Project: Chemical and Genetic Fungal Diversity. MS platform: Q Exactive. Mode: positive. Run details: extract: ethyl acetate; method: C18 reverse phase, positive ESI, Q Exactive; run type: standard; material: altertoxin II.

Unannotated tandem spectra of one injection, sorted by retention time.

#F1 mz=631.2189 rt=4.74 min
70-100%: 378.0505, 434.1132
30-70%: 392.0663, 448.1288
10-30%: 336.0042, 435.1160
0-10%: 278.9824, 334.9949, 336.0411, 345.0165, 350.0554, 360.0397, 374.0567, 379.0539, 393.0692, 449.1322, 572.1342

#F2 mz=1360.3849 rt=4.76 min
70-100%: 716.1550
30-70%: 392.0661, 448.1286, 674.1441, 717.1601, 1163.2789
10-30%: 521.0665, 539.0771, 698.1440, 715.1544, 921.1371, 950.1761, 968.1858
0-10%: 336.0041, 447.1210, 537.0631, 967.1799, 1164.2820

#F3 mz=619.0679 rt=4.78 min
70-100%: 601.0586
30-70%: 619.0681
10-30%: 315.0651, 509.0191, 565.0815, 566.0881, 602.0616
0-10%: 298.0623, 299.0697, 316.0707, 392.0662, 448.1285, 453.0056, 508.0108, 510.0231, 544.9958, 548.0795, 549.0861

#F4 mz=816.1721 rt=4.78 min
70-100%: 601.0584, 619.0681
10-30%: 184.0734, 509.0193, 565.0807, 566.0881, 602.0612, 620.0710
0-10%: 298.0616, 299.0699, 315.0652, 316.0713, 392.0662, 448.1285, 510.0233, 544.9956, 548.0791, 567.0950

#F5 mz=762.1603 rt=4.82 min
70-100%: 716.1554
30-70%: 392.0662, 448.1286, 565.0560
10-30%: 449.1320, 521.0674, 539.0778, 674.1444, 717.1580
0-10%: 336.0038, 393.0695, 419.1275, 447.1210, 513.0620, 537.0621, 566.0583, 675.1465, 698.1453

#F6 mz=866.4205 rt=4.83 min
70-100%: 392.0663, 448.1288
10-30%: 300.0653, 336.0037, 354.1122, 393.0692, 449.1319, 497.1708, 498.1780
0-10%: 230.9825, 245.0471, 280.0758, 292.0756, 313.0604, 345.0166, 349.1454, 472.2118, 551.2183

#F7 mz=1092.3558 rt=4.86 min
70-100%: 392.0659, 448.1284
10-30%: 336.0036, 449.1314
0-10%: 278.9822, 334.9953, 345.0161, 350.0552, 374.0556, 393.0686

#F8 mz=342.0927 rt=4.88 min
70-100%: 278.0504
30-70%: 319.0768
10-30%: 222.0052, 279.0522, 301.0662, 342.0925
0-10%: 163.0753, 166.9819, 226.9515, 277.0546, 296.0610, 306.0271, 312.0529, 313.0610, 318.0818, 320.0790

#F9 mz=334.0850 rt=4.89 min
70-100%: 293.0582
30-70%: 270.0424, 288.0529
10-30%: 311.0688, 334.0847
0-10%: 158.9739, 176.9846, 213.9797, 231.9901, 252.0308, 271.0455, 289.0558, 292.9865, 293.9934, 294.0609, 312.0723

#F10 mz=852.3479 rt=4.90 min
70-100%: 577.2119
30-70%: 186.1404, 391.0710, 392.0698
10-30%: 185.1326, 307.0136, 335.0087, 437.1644, 448.1291, 578.2150, 637.2324
0-10%: 187.1477, 363.0760, 380.1088, 393.0802, 432.0973, 438.1693, 449.1298

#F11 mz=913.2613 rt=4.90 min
70-100%: 392.0663, 448.1288
30-70%: 716.1553
10-30%: 336.0040, 393.0690, 449.1320, 674.1444, 717.1581
0-10%: 345.0163, 374.0556, 419.1265, 447.1217, 521.0667, 537.0621, 539.0776, 675.1467, 698.1439, 700.1597

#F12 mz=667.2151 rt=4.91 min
70-100%: 392.0664, 448.1290
10-30%: 163.0240, 336.0039, 449.1321, 667.2158
0-10%: 334.9959, 345.0169, 350.0557, 374.0562, 393.0695

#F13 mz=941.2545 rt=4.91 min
70-100%: 392.0662, 448.1287
10-30%: 336.0037, 393.0689, 449.1318
0-10%: 345.0162, 374.0556

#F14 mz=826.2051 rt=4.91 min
70-100%: 392.0665, 448.1290
10-30%: 336.0038, 361.0705, 393.0695, 449.1320
0-10%: 345.0169, 350.0562, 362.0742, 374.0562, 612.0933, 808.1890

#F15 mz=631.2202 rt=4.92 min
70-100%: 378.0507, 434.1133
30-70%: 392.0664, 448.1290
10-30%: 435.1165
0-10%: 278.9833, 334.9963, 336.0036, 336.0416, 345.0165, 360.0389, 374.0563, 379.0538, 393.0691, 449.1328

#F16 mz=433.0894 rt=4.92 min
70-100%: 433.0892
30-70%: 401.0630, 402.0705
10-30%: 378.0506, 384.0602, 392.0662, 403.0760
0-10%: 272.0807, 278.9829, 334.9958, 336.0044, 343.0576, 345.0167, 350.0565, 360.0395, 376.0557, 385.0666, 393.0698

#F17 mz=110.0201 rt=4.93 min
70-100%: 87.0041
10-30%: 96.0093, 110.0201
0-10%: 55.0546, 67.0544, 77.9987, 81.0699, 82.0651, 86.0063, 88.0040, 99.0136

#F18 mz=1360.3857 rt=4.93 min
70-100%: 716.1553
30-70%: 392.0663, 448.1288, 674.1443, 717.1605, 1163.2789
10-30%: 521.0667, 539.0776, 698.1445, 715.1550, 921.1378, 950.1763, 968.1867
0-10%: 447.1212, 537.0631, 966.1777, 967.1824, 1164.2823

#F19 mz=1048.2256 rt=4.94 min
70-100%: 572.0997, 582.0842, 700.1599, 851.1177
30-70%: 331.0599, 392.0662, 448.1286, 554.0894, 564.0731, 583.0895, 600.0950, 833.1083, 1048.2253
10-30%: 449.1363, 540.0745, 555.0947, 601.1008, 852.1205

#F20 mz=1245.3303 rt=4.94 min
70-100%: 448.1285, 601.1022
30-70%: 392.0660
10-30%: 336.0035, 449.1321, 527.0294, 583.0914, 602.1054, 1048.2246
0-10%: 305.0807, 345.0163, 393.0688, 499.0343, 540.0740, 554.0916, 582.0845, 600.0978, 797.1985

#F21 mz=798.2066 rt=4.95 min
70-100%: 601.1028
30-70%: 448.1289
10-30%: 392.0663, 527.0297, 583.0923, 602.1060
0-10%: 263.0702, 291.0652, 305.0807, 336.0036, 393.0695, 422.0084, 449.1319, 499.0344, 540.0745, 554.0923, 584.0959, 642.1292

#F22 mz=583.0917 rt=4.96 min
70-100%: 583.0920
30-70%: 527.0298
0-10%: 405.0052, 406.0125, 418.9846, 422.0079, 423.0145, 457.0240, 471.0150, 484.0110, 488.0196, 499.0344, 509.0183, 526.0225, 528.0328, 539.2987, 540.0757, 565.0758

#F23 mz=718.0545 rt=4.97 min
70-100%: 718.0537
10-30%: 392.0661, 448.1283
0-10%: 336.0034, 393.0693, 420.1305, 449.1302, 521.0677, 522.0701, 523.0652, 538.0665, 539.0749, 540.0785, 675.1460, 676.1467, 690.0582, 699.1472, 700.0404

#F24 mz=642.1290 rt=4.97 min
70-100%: 601.1025
30-70%: 390.0712, 446.1335
10-30%: 305.0806, 527.0297, 602.1058
0-10%: 263.0701, 291.0652, 334.0084, 422.0082, 448.1285, 499.0344, 540.0744, 545.0400, 554.0955, 583.0916, 584.0973, 642.1284

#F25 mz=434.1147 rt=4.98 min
70-100%: 378.0504
30-70%: 392.0659, 434.1136
10-30%: 336.0033, 345.0164, 379.0536, 393.0690, 402.0697
0-10%: 272.0803, 278.9824, 334.9962, 336.0412, 346.0193, 350.0562, 360.0396, 384.0595, 401.0626, 403.0744

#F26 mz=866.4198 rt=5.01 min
70-100%: 392.0665, 448.1290
10-30%: 300.0654, 336.0039, 393.0692, 449.1322, 497.1710, 498.1782
0-10%: 229.1436, 230.9826, 245.0472, 301.0725, 313.0606, 325.0605, 345.0161, 354.1122, 423.1333, 424.1404

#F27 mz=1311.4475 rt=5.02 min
70-100%: 392.0659, 448.1284
30-70%: 667.2150
10-30%: 449.1314
0-10%: 163.0238, 336.0036, 345.0161, 374.0558, 393.0687, 446.1331, 470.1106, 668.2181

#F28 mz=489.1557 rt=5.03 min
70-100%: 392.0663, 448.1289
10-30%: 336.0039, 345.0166, 393.0692, 449.1320
0-10%: 278.9823, 334.9954, 350.0556, 374.0560, 391.0581, 419.0903

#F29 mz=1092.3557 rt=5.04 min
70-100%: 392.0659, 448.1284
10-30%: 336.0035, 449.1313
0-10%: 278.9821, 334.9953, 345.0161, 350.0553, 374.0556, 393.0688

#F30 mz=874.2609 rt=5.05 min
70-100%: 426.1307, 448.1288
30-70%: 392.0663
10-30%: 367.0809, 427.1341, 449.1318
0-10%: 336.0038, 345.0169, 354.0721, 374.0562, 380.0874, 382.1035, 391.0702, 393.0691, 408.1207, 425.1232, 677.1531

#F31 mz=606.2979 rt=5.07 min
70-100%: 270.0788
30-70%: 467.1838
10-30%: 198.1491, 240.0682, 449.1741, 466.1760
0-10%: 271.0821, 281.0589, 284.0941, 296.0943, 309.1020, 311.1048, 312.0766, 392.0666, 409.1912, 446.0848, 468.1862, 506.2070

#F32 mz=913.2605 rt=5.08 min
70-100%: 392.0662, 448.1287
30-70%: 716.1553
10-30%: 336.0039, 393.0691, 449.1319, 674.1443, 717.1580
0-10%: 345.0164, 374.0558, 419.1264, 447.1216, 521.0657, 537.0624, 539.0775, 675.1477, 698.1445, 700.1596

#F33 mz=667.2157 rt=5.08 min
70-100%: 392.0664, 448.1290
10-30%: 163.0240, 336.0038, 449.1322, 667.2154
0-10%: 345.0167, 374.0564, 393.0691

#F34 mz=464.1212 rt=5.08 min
70-100%: 370.1184, 464.1239
30-70%: 296.0452, 390.0503
10-30%: 270.0421, 278.9821, 288.0526, 314.0558, 365.0431, 371.1212, 379.0587, 407.0522, 408.0604, 446.1123
0-10%: 226.9509, 296.9932, 336.0511, 353.0552

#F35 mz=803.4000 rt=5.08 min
70-100%: 270.0787, 392.0662, 467.1834
30-70%: 448.1273, 506.2073
10-30%: 198.1489, 240.0681, 284.0941, 296.0942, 309.1018, 312.0760, 336.0039, 393.0685, 409.1909, 449.1734, 466.1759, 468.1864, 493.1994

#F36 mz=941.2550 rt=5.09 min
70-100%: 392.0661, 448.1285
10-30%: 336.0037, 449.1316
0-10%: 345.0163, 350.0555, 374.0557, 393.0689

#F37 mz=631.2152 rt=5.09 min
70-100%: 378.0507, 434.1133
30-70%: 392.0665, 448.1291
10-30%: 336.0039, 435.1160
0-10%: 336.0416, 345.0167, 360.0394, 362.0785, 374.0555, 379.0533, 393.0695, 416.1278, 449.1312, 515.0297, 571.0961, 613.1010

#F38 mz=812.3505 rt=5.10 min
70-100%: 615.2484
30-70%: 392.0671, 448.1292
10-30%: 391.0709, 393.0697, 445.1906, 449.1328, 597.2388, 616.2512
0-10%: 307.0128, 335.0078, 336.0047, 400.1314, 446.1319, 446.1957, 475.2014, 598.2435, 614.2382

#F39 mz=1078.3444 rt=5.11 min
70-100%: 392.0662, 448.1288
30-70%: 378.0505, 434.1132
10-30%: 336.0038, 393.0689, 449.1320
0-10%: 278.9820, 334.9961, 345.0165, 350.0561, 360.0399, 374.0559, 379.0536, 419.0891, 435.1163

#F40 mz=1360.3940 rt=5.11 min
70-100%: 716.1550
30-70%: 392.0662, 448.1286, 674.1441, 717.1603, 1163.2791
10-30%: 521.0665, 539.0773, 698.1442, 715.1551, 921.1376, 950.1761, 968.1864
0-10%: 336.0032, 447.1210, 537.0629, 967.1791, 1164.2811

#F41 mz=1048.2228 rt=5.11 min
70-100%: 572.0999, 582.0845, 700.1602, 851.1175, 1048.2253
30-70%: 331.0600, 392.0662, 448.1285, 449.1361, 554.0896, 564.0734, 583.0895, 600.0951, 833.1086, 852.1201
10-30%: 540.0762, 555.0942, 601.1006

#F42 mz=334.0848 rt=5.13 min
70-100%: 293.0581
30-70%: 270.0423, 288.0529
10-30%: 311.0688, 334.0840
0-10%: 158.9739, 176.9845, 213.9797, 231.9902, 252.0308, 271.0453, 289.0558, 291.9978, 292.9865, 293.9933, 294.0610, 312.0717

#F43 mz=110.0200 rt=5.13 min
70-100%: 87.0041
10-30%: 96.0094, 110.0201
0-10%: 55.0546, 67.0544, 77.9988, 81.0700, 82.0652, 86.0064, 99.0138

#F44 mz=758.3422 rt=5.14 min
70-100%: 392.0663, 448.1290
30-70%: 543.2280
10-30%: 317.0833, 328.1121, 336.0038, 346.1223, 393.0694, 449.1318, 544.2310
0-10%: 149.0961, 326.0960, 344.1065, 345.0168, 447.1327, 514.1874, 525.2170, 561.2391

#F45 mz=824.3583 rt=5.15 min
70-100%: 392.0665, 448.1291
10-30%: 336.0041, 393.0692, 449.1319
0-10%: 345.0160, 374.0560, 390.0704, 391.0664, 406.0946, 446.1335, 485.1704, 489.1631, 515.1834, 528.1885, 627.2531, 628.2763

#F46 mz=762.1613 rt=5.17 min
70-100%: 716.1555
30-70%: 392.0664, 448.1288, 565.0563
10-30%: 393.0696, 449.1322, 539.0782, 674.1446, 717.1580
0-10%: 336.0046, 419.1274, 447.1210, 513.0621, 521.0665, 537.0624, 566.0601, 675.1469, 698.1443

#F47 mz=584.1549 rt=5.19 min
70-100%: 165.0547
30-70%: 179.0703, 207.0653, 307.0137, 391.0711
10-30%: 206.0813, 224.0917, 252.0867, 333.0755, 335.0085, 432.0977
0-10%: 166.0581, 208.0690, 305.0183, 334.0755, 363.0766, 389.0757, 409.0817

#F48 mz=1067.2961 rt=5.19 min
70-100%: 392.0665, 448.1290, 583.0921, 601.1026
30-70%: 165.0547, 207.0654, 252.0867, 311.0450, 562.1240
10-30%: 179.0703, 206.0812, 291.0653, 336.0040, 445.1053, 490.1032, 527.0295, 542.0897, 584.0961

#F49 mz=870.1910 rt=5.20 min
70-100%: 165.0547, 311.0449, 583.0924
30-70%: 179.0704, 206.0811, 207.0654, 252.0868, 291.0653, 448.1289, 542.0898, 601.1026
10-30%: 392.0667, 445.1053, 474.1080, 490.1031, 527.0303, 555.0978, 584.0975

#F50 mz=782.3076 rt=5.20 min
70-100%: 391.0713, 585.2018
30-70%: 307.0138
10-30%: 335.0086, 363.0763, 392.0699, 409.0817, 432.0980, 448.1293, 586.2047
0-10%: 308.0169, 334.0736, 336.0080, 362.0680, 381.0880, 393.0695, 433.1003, 449.1317

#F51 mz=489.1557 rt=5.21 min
70-100%: 392.0663, 448.1288
10-30%: 336.0038, 393.0690, 449.1319
0-10%: 278.9822, 334.9956, 345.0165, 350.0554, 374.0558, 391.0580, 419.0900

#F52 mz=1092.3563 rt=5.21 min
70-100%: 392.0659, 448.1284
10-30%: 336.0036, 449.1314
0-10%: 334.9954, 345.0163, 350.0552, 374.0555, 393.0688

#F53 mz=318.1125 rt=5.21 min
70-100%: 272.0806
30-70%: 290.0911
10-30%: 254.0697, 295.0964
0-10%: 229.0747, 236.0579, 273.0840, 277.0858, 291.0944, 313.1065, 318.1128

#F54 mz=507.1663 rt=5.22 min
70-100%: 392.0663, 448.1289
10-30%: 336.0039, 393.0690, 449.1319
0-10%: 278.9830, 334.9959, 345.0165, 350.0557, 374.0561, 391.0579, 419.0901, 489.1551

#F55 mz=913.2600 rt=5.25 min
70-100%: 392.0663, 448.1288
30-70%: 716.1554
10-30%: 336.0040, 449.1320, 674.1442, 717.1578
0-10%: 345.0165, 374.0557, 393.0691, 419.1266, 447.1219, 521.0662, 537.0629, 539.0775, 698.1439, 700.1604, 715.1630

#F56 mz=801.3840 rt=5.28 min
70-100%: 392.0662, 407.1746, 448.1283
30-70%: 389.1646, 604.2806
10-30%: 281.0582, 296.0941, 312.0761, 336.0038, 346.1098, 364.1573, 393.0693, 408.1778, 449.1291, 475.1887, 586.2698, 605.2847
0-10%: 351.1000

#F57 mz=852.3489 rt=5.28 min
70-100%: 392.0663, 448.1289
10-30%: 336.0040, 393.0689, 449.1319
0-10%: 345.0164, 374.0555, 391.0649, 655.2456

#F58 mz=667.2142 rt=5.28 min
70-100%: 392.0662, 448.1288
10-30%: 163.0239, 336.0039, 393.0693, 449.1320, 667.2153
0-10%: 345.0169, 374.0556, 470.1111

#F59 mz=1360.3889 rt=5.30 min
70-100%: 716.1549
30-70%: 392.0662, 448.1285, 674.1439, 717.1602, 1163.2794
10-30%: 521.0662, 539.0772, 698.1442, 715.1550, 921.1373, 950.1758, 968.1862
0-10%: 336.0040, 447.1212, 537.0630, 967.1802, 1164.2815

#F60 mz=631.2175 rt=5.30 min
70-100%: 378.0507, 434.1132
30-70%: 392.0664, 448.1290
10-30%: 336.0037, 435.1165
0-10%: 334.9948, 336.0414, 345.0161, 350.0561, 360.0398, 374.0547, 379.0534, 393.0697, 435.1714, 446.1952, 449.1319
